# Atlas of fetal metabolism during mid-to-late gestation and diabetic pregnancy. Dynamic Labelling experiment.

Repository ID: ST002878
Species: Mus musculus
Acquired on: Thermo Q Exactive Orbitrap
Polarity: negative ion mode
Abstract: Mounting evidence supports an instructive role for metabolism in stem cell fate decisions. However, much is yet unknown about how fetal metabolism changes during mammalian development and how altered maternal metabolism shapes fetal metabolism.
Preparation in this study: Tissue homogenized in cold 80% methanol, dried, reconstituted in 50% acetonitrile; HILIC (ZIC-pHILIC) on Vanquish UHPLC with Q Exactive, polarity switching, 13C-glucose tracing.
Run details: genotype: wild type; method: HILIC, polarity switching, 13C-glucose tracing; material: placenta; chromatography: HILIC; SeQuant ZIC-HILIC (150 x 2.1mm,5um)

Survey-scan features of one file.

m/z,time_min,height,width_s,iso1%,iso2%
125.8988,0.43,1.6e4,63,-,-
239.1283,0.54,7.3e3,23,-,-
80.0104,0.65,8.3e3,30,-,-
183.0656,0.65,8.1e3,30,-,-
212.0921,0.65,8.0e3,36,-,-
173.1171,0.65,7.6e3,33,-,-
361.1848,0.70,9.5e3,36,-,-
127.8959,0.70,7.0e3,33,-,-
398.8718,0.76,7.7e3,50,-,-
357.8829,0.76,6.5e3,16,-,-
595.9632,0.81,9.1e3,59,-,-
261.1124,0.81,8.6e3,49,-,-
153.0543,0.81,8.0e3,53,-,-
132.9280,0.81,7.3e3,69,-,-
193.0493,0.81,6.7e3,23,-,-
321.8943,0.87,8.3e3,53,-,-
357.0923,0.87,7.9e3,63,-,-
509.9372,0.92,9.7e3,49,-,-
186.9647,0.92,9.2e3,53,-,-
207.0489,0.92,8.8e3,66,-,-
398.0200,0.92,8.5e3,72,-,-
105.9345,0.92,8.2e3,17,-,-
257.2386,0.92,7.9e3,30,-,-
95.9843,0.92,7.7e3,23,-,-
165.0908,0.92,6.7e3,33,-,-
167.0524,0.98,2.7e4,20,-,-
237.8701,0.98,1.0e4,69,-,-
156.9428,0.98,8.6e3,46,-,-
393.0310,0.98,8.5e3,63,-,-
424.8681,0.98,6.2e3,30,-,-
166.0472,1.03,2.9e4,56,-,-
492.9900,1.03,8.4e3,76,-,-
441.8704,1.03,7.0e3,26,-,-
343.0623,1.09,2.1e4,59,-,-
155.0811,1.09,9.2e3,66,-,-
625.0997,1.09,8.5e3,76,-,-
275.0916,1.09,7.7e3,69,-,-
288.0572,1.09,6.8e3,17,-,-
155.9456,1.15,1.4e4,76,-,-
411.0883,1.15,1.1e4,59,-,-
490.9929,1.15,9.6e3,73,-,-
420.8535,1.15,8.7e3,69,-,-
80.0104,1.15,8.3e3,36,-,-
168.0652,1.15,7.0e3,53,-,-
183.0656,1.20,8.2e3,33,-,-
472.0036,1.20,8.1e3,46,-,-
484.8780,1.20,8.0e3,53,-,-
573.9814,1.20,7.6e3,26,-,-
139.0499,1.20,7.0e3,30,-,-
174.9534,1.25,1.1e4,66,-,-
247.1366,1.25,1.0e4,66,-,-
116.9195,1.25,9.0e3,66,-,-
234.8712,1.25,8.2e3,63,-,-
108.0553,1.25,7.6e3,23,-,-
131.0351,1.31,1.0e4,17,-,-
166.0645,1.31,9.6e3,56,-,-
356.1706,1.31,8.1e3,40,-,-
300.9097,1.31,7.1e3,40,-,-
82.9596,1.31,6.8e3,26,-,-
96.9835,1.37,1.0e4,46,-,-
338.8940,1.37,8.7e3,53,-,-
94.9761,1.37,8.1e3,46,-,-
227.0559,1.42,3.0e4,26,-,-
226.0089,1.42,2.3e4,23,-,-
247.0600,1.42,1.5e4,23,-,-
396.8639,1.42,1.1e4,69,-,-
256.9123,1.42,1.1e4,20,-,-
82.0397,1.42,1.1e4,40,-,-
141.0016,1.42,1.0e4,66,-,-
318.8758,1.42,8.6e3,13,-,-
208.9335,1.47,7.6e4,29,-,-
248.0535,1.47,6.4e4,47,-,-
232.9237,1.47,6.3e4,86,-,-
224.0119,1.47,6.1e4,23,-,-
210.9306,1.47,3.7e4,23,-,-
286.9113,1.47,2.5e4,23,-,-
316.8788,1.47,2.2e4,23,-,-
311.1128,1.47,8.5e3,72,-,-
134.8637,1.53,1.3e4,20,-,-
312.9074,1.58,2.6e4,20,-,-
773.5311,1.64,1.1e5,12,-,-
748.5246,1.69,2.3e5,12,-,-
536.5034,1.69,2.3e5,11,-,-
764.5224,1.69,2.2e5,9,44,-
738.5060,1.69,1.7e5,11,-,-
750.5420,1.69,1.3e5,17,-,-
772.5256,1.69,1.0e5,18,-,-
336.3265,1.74,2.1e5,18,-,-
246.0565,1.74,2.0e5,44,-,-
840.5379,1.74,1.6e5,14,50,-
572.4799,1.74,1.3e5,11,-,-
408.2047,1.74,1.1e5,14,-,-
241.0717,1.74,9.7e4,18,-,-
197.1534,1.74,6.3e4,18,-,-
169.0858,1.74,4.9e4,47,-,-
894.5842,1.78,2.4e5,17,47,-
698.5565,1.78,2.3e5,14,51,-
208.1330,1.78,2.1e5,11,-,-
223.0274,1.78,2.0e5,14,-,-
210.1489,1.78,1.9e5,14,-,-
734.5327,1.78,1.7e5,11,-,-
269.1386,1.78,1.7e5,11,-,-
233.1538,1.78,1.7e5,14,-,-
70.3168,1.78,1.6e5,11,-,-
185.1535,1.78,1.6e5,17,-,-
816.5369,1.78,1.6e5,14,54,-
826.5590,1.78,1.6e5,14,43,-
351.2170,1.78,1.6e5,11,-,-
355.1668,1.78,1.6e5,14,-,-
154.1223,1.78,1.4e5,8,-,-
184.1331,1.78,1.1e5,15,-,-
198.1124,1.78,1.1e5,11,-,-
196.0638,1.78,1.0e5,44,-,-
136.8903,1.78,9.8e4,27,-,-
145.0494,1.78,9.2e4,27,-,-
386.1813,1.78,9.2e4,20,-,-
90.9519,1.78,5.8e4,18,-,-
141.0908,1.78,5.4e4,50,-,-
125.0957,1.78,4.2e4,30,-,-
156.1016,1.83,1.3e5,22,-,-
364.2254,1.83,1.2e5,12,-,-
182.1175,1.83,1.2e5,18,-,-
221.1538,1.83,9.6e4,30,-,-
417.1784,1.83,8.0e4,27,-,-
132.8665,1.83,6.3e4,33,-,-
199.1328,1.83,5.4e4,33,-,-
96.9683,1.83,3.6e4,27,-,-
616.4695,1.88,2.2e5,18,-,-
155.1064,1.88,1.4e5,15,-,-
221.0811,1.88,1.3e5,9,-,-
196.1332,1.88,1.0e5,21,-,-
151.0387,1.88,8.4e4,37,-,-
153.0907,1.88,5.1e4,37,-,-
328.2483,1.93,1.9e5,12,-,-
200.1281,1.93,1.8e5,21,-,-
152.9943,1.93,1.8e5,9,-,-
163.0751,1.93,1.2e5,9,-,-
99.0438,1.93,1.1e5,21,-,-
556.2770,1.93,9.6e4,24,-,-
155.0700,1.93,7.2e4,19,-,-
271.1179,1.93,5.9e4,13,-,-
113.0594,1.93,4.6e4,78,-,-
227.1278,1.93,4.3e4,19,-,-
139.0751,1.93,3.1e4,16,-,-
464.2754,1.98,2.3e5,13,-,-
225.1851,1.98,2.2e5,16,-,-
530.3001,1.98,1.7e5,13,-,-
381.2026,1.98,9.0e4,30,-,-
107.0488,1.98,5.2e4,32,-,-
269.1027,1.98,4.9e4,16,-,-
331.1908,1.98,4.6e4,13,-,-
159.1013,1.98,3.9e4,16,-,-
241.1074,1.98,3.3e4,13,-,-
171.1013,2.03,1.9e5,37,-,-
194.1175,2.03,1.8e5,16,-,-
136.0390,2.03,8.1e4,19,-,-
173.1171,2.03,3.5e4,20,-,-
257.1387,2.03,3.0e4,13,-,-
200.1726,2.03,2.9e4,16,-,-
260.1285,2.03,2.4e4,20,-,-
179.0552,2.03,2.1e4,39,-,-
215.0915,2.09,9.8e4,13,-,-
138.0547,2.09,8.3e4,22,-,-
199.0965,2.09,5.3e4,19,-,-
183.1014,2.09,5.3e4,16,-,-
187.0964,2.09,4.2e4,26,-,-
239.0590,2.09,2.2e4,49,-,-
128.0703,2.09,2.2e4,78,-,-
236.0919,2.14,2.4e5,10,-,-
208.0642,2.14,1.7e5,10,-,-
216.1231,2.14,1.7e5,13,-,-
213.9628,2.14,1.6e5,10,-,-
199.1441,2.14,1.6e5,10,-,-
206.0813,2.14,1.6e5,10,-,-
205.1175,2.14,1.4e5,10,-,-
327.1343,2.14,1.1e5,10,-,-
185.1171,2.14,1.0e5,25,-,-
483.1149,2.14,9.7e4,16,-,-
242.1388,2.14,6.9e4,10,-,-
199.0601,2.14,6.8e4,29,-,-
226.1075,2.14,6.1e4,19,-,-
170.0809,2.14,5.5e4,45,-,-
243.0866,2.14,3.7e4,65,-,-
141.9224,2.14,1.9e4,114,-,-
125.0594,2.14,1.9e4,226,-,-
93.0331,2.20,2.3e5,13,-,-
215.0462,2.20,1.4e5,149,-,-
79.9556,2.20,1.3e5,75,-,-
166.0604,2.20,5.0e4,139,-,-
201.1124,2.20,3.6e4,52,-,-
191.1017,2.20,3.3e4,32,-,-
166.0455,2.20,3.2e4,23,-,-
152.0703,2.20,3.2e4,65,-,-
420.1683,2.20,2.3e4,26,-,-
206.0457,2.25,1.4e5,149,-,-
377.1411,2.25,1.4e5,152,-,-
355.0968,2.25,9.0e4,133,-,-
148.0424,2.25,3.6e4,36,-,-
312.0105,2.25,3.6e4,75,-,-
99.9244,2.25,3.4e4,120,-,-
290.0285,2.25,3.2e4,113,-,-
183.9664,2.25,2.2e4,282,-,-
103.0387,2.25,2.0e4,19,-,-
134.9717,2.25,1.8e4,117,-,-
163.0609,2.25,1.7e4,110,-,-
99.0186,2.25,1.4e4,113,-,-
238.8691,2.25,1.4e4,19,-,-
142.0496,2.31,4.8e4,45,-,-
395.0888,2.31,2.3e4,62,-,-
74.9894,2.31,1.7e4,65,-,-
380.8613,2.31,1.5e4,101,-,-
260.9285,2.31,1.4e4,52,-,-
414.0124,2.31,1.3e4,32,-,-
115.0387,2.36,2.0e5,26,-,-
253.0856,2.36,4.6e4,272,-,-
166.0459,2.36,3.8e4,72,-,-
166.0466,2.36,3.7e4,107,-,-
241.0717,2.36,3.5e4,26,-,-
117.9273,2.36,2.5e4,107,-,-
380.1849,2.36,2.4e4,68,-,-
155.9456,2.36,2.1e4,88,-,-
231.0411,2.36,1.9e4,65,-,-
188.9383,2.36,1.8e4,129,-,-
321.0105,2.36,1.8e4,81,-,-
192.9102,2.36,1.5e4,81,-,-
447.9633,2.36,1.1e4,39,-,-
154.9460,2.41,2.1e5,139,-,-
178.0497,2.41,1.1e5,42,-,-
194.0482,2.41,6.1e4,26,-,-
208.0601,2.41,3.1e4,36,-,-
491.9894,2.41,3.0e4,126,-,-
173.9562,2.41,2.8e4,136,-,-
410.0409,2.41,2.7e4,139,-,-
343.0624,2.41,2.7e4,36,-,-
189.0948,2.41,2.2e4,32,-,-
297.9165,2.41,1.7e4,117,-,-
275.1030,2.41,1.6e4,26,-,-
281.9018,2.41,1.3e4,107,-,-
319.8984,2.41,1.2e4,13,-,-
296.8760,2.41,1.2e4,55,-,-
299.9126,2.41,1.2e4,26,-,-
144.0441,2.47,6.5e4,32,-,-
109.0281,2.47,6.2e4,16,-,-
320.8946,2.47,4.1e4,129,-,-
195.9047,2.47,3.8e4,98,-,-
140.9768,2.47,2.3e4,120,-,-
249.0873,2.47,2.1e4,36,-,-
336.3263,2.47,1.4e4,52,-,-
196.9018,2.47,1.3e4,85,-,-
141.0015,2.47,1.2e4,85,-,-
292.8908,2.47,1.1e4,49,-,-
220.9352,2.52,7.0e4,133,-,-
188.0341,2.52,6.0e4,32,-,-
272.8826,2.52,5.2e4,91,-,-
470.0074,2.52,5.1e4,146,-,-
392.0305,2.52,4.7e4,146,-,-
126.0005,2.52,3.2e4,29,-,-
149.0264,2.52,2.0e4,26,-,-
166.0625,2.52,1.6e4,107,-,-
409.9788,2.52,1.3e4,65,-,-
121.0320,2.52,1.3e4,23,-,-
180.9880,2.52,1.2e4,100,-,-
297.1523,2.52,1.2e4,49,-,-
247.1366,2.52,1.0e4,19,-,-
191.1065,2.52,9.6e3,78,-,-
298.9127,2.57,6.7e4,136,-,-
173.0442,2.57,5.8e4,65,-,-
217.0166,2.57,3.2e4,13,-,-
245.0923,2.57,2.9e4,32,-,-
172.0602,2.57,2.7e4,55,-,-
127.0499,2.57,2.6e4,127,-,-
261.0544,2.57,1.8e4,32,-,-
169.0604,2.57,1.7e4,33,-,-
250.0357,2.57,1.6e4,101,-,-
331.2665,2.57,1.4e4,100,-,-
114.0546,2.57,1.2e4,29,-,-
105.9346,2.63,3.7e4,19,-,-
133.0506,2.63,2.4e4,52,-,-
121.0246,2.63,2.0e4,16,-,-
107.0431,2.63,2.0e4,39,-,-
242.1752,2.63,1.1e4,26,-,-
125.0343,2.68,1.6e5,29,-,-
125.8988,2.68,1.3e5,13,-,-
130.9298,2.68,1.3e5,13,-,-
116.9331,2.68,1.2e5,13,-,-
132.8665,2.68,1.1e5,13,-,-
280.9022,2.68,7.1e4,126,-,-
134.8638,2.68,5.9e4,19,-,-
132.9280,2.68,5.3e4,13,-,-
241.0821,2.68,4.9e4,26,-,-
127.8960,2.68,4.4e4,13,-,-
169.8325,2.68,4.2e4,16,-,-
136.8617,2.68,3.0e4,13,-,-
411.0884,2.68,1.4e4,78,-,-
177.0408,2.68,1.3e4,23,-,-
396.0243,2.68,1.3e4,91,-,-
197.0810,2.68,1.1e4,72,-,-
109.9407,2.68,1.0e4,42,-,-
227.1643,2.68,9.6e3,16,-,-
277.0589,2.74,4.8e4,23,-,-
358.8793,2.74,3.4e4,139,-,-
203.0485,2.74,2.3e4,33,-,-
302.9272,2.74,2.3e4,120,-,-
229.0378,2.74,1.4e4,16,-,-
187.1157,2.74,1.2e4,16,-,-
324.9092,2.74,9.9e3,29,-,-
237.0906,2.79,4.8e4,49,-,-
188.0705,2.79,2.0e4,20,-,-
279.0561,2.79,1.7e4,16,-,-
124.0060,2.79,1.5e4,39,-,-
323.0878,2.79,1.4e4,20,-,-
339.1989,2.79,1.2e4,78,-,-
219.1128,2.79,9.6e3,26,-,-
176.0375,2.85,1.4e5,33,-,-
151.0500,2.85,1.1e5,17,-,-
265.1187,2.85,6.7e4,46,-,-
239.9999,2.85,5.8e4,16,-,-
197.0218,2.85,5.1e4,26,-,-
221.0921,2.85,2.2e4,42,-,-
417.1787,2.85,2.2e4,59,-,-
120.9951,2.85,2.0e4,120,-,-
210.0067,2.85,2.0e4,13,-,-
279.1343,2.85,1.8e4,29,-,-
160.0425,2.85,1.3e4,16,-,-
332.0641,2.85,1.1e4,29,-,-
202.0498,2.90,6.6e4,17,-,-
144.0653,2.90,5.1e4,36,-,-
126.0546,2.90,3.8e4,39,-,-
263.0586,2.90,2.8e4,29,-,-
227.1027,2.90,2.6e4,36,-,-
212.0224,2.90,2.0e4,13,-,-
295.0817,2.90,1.5e4,26,-,-
192.0325,2.90,1.2e4,17,-,-
209.0049,2.90,1.1e4,20,-,-
251.1030,2.95,6.6e4,29,-,-
113.0343,2.95,4.2e4,20,-,-
301.1295,2.95,2.2e4,23,-,-
147.0654,2.95,2.1e4,46,-,-
233.9232,2.95,1.6e4,62,-,-
469.0108,2.95,1.6e4,104,-,-
328.1674,2.95,1.5e4,55,-,-
208.0643,2.95,1.4e4,20,-,-
277.1186,2.95,1.3e4,29,-,-
238.8689,2.95,1.1e4,13,-,-
246.0564,3.01,1.8e5,49,7,36
208.9335,3.01,1.4e5,46,-,-
137.0343,3.01,1.3e5,20,-,-
138.0547,3.01,1.1e5,26,-,-
232.9237,3.01,1.1e5,81,-,-
228.0503,3.01,9.5e4,16,22,-
177.0215,3.01,5.8e4,16,-,-
210.9306,3.01,5.8e4,49,-,-
169.0163,3.01,3.2e4,16,-,-
135.0284,3.01,2.6e4,13,-,-
232.1180,3.01,2.6e4,39,-,-
227.0560,3.01,2.5e4,49,-,-
226.0089,3.01,2.3e4,43,-,-
231.0603,3.01,2.1e4,13,-,-
174.0758,3.01,2.0e4,71,-,-
202.0169,3.01,1.5e4,23,-,-
468.1027,3.01,1.1e4,23,-,-
256.9122,3.01,1.1e4,26,-,-
83.0237,3.07,2.1e5,16,-,-
187.1076,3.07,1.9e5,29,9,-
196.0639,3.07,8.7e4,49,-,-
224.0119,3.07,5.9e4,46,-,-
469.0990,3.07,4.4e4,49,-,-
286.9113,3.07,4.1e4,46,-,-
134.8933,3.07,3.3e4,43,-,-
283.0817,3.07,2.1e4,26,-,-
288.9084,3.07,1.8e4,36,-,-
209.9332,3.07,1.4e4,33,-,-
304.0964,3.07,1.3e4,13,-,-
140.0161,3.07,1.2e4,13,-,-
318.8758,3.07,9.9e3,20,-,-
263.0434,3.12,1.8e5,16,15,35
133.9904,3.12,1.1e5,16,-,-
276.9309,3.12,9.5e4,152,-,-
128.0162,3.12,8.0e4,20,-,-
278.1139,3.12,7.0e4,33,-,-
158.0268,3.12,5.8e4,20,-,-
203.0009,3.12,4.8e4,13,-,-
156.0111,3.12,3.1e4,33,-,-
210.0433,3.12,2.7e4,13,-,-
219.0800,3.12,2.6e4,26,-,-
255.0877,3.12,2.3e4,26,-,-
103.9976,3.12,1.9e4,107,-,-
284.0883,3.12,1.8e4,16,-,-
158.1174,3.12,1.5e4,26,-,-
229.1185,3.12,1.3e4,16,-,-
96.9683,3.12,1.3e4,46,-,-
136.8903,3.12,1.2e4,20,-,-
227.0662,3.17,9.4e4,19,23,-
267.1456,3.17,3.3e4,23,-,-
316.8789,3.17,2.4e4,52,-,-
312.9074,3.17,2.4e4,49,-,-
243.1342,3.17,2.2e4,81,-,-
281.0884,3.17,1.8e4,16,-,-
277.9306,3.17,1.7e4,110,-,-
107.0430,3.17,1.6e4,55,-,-
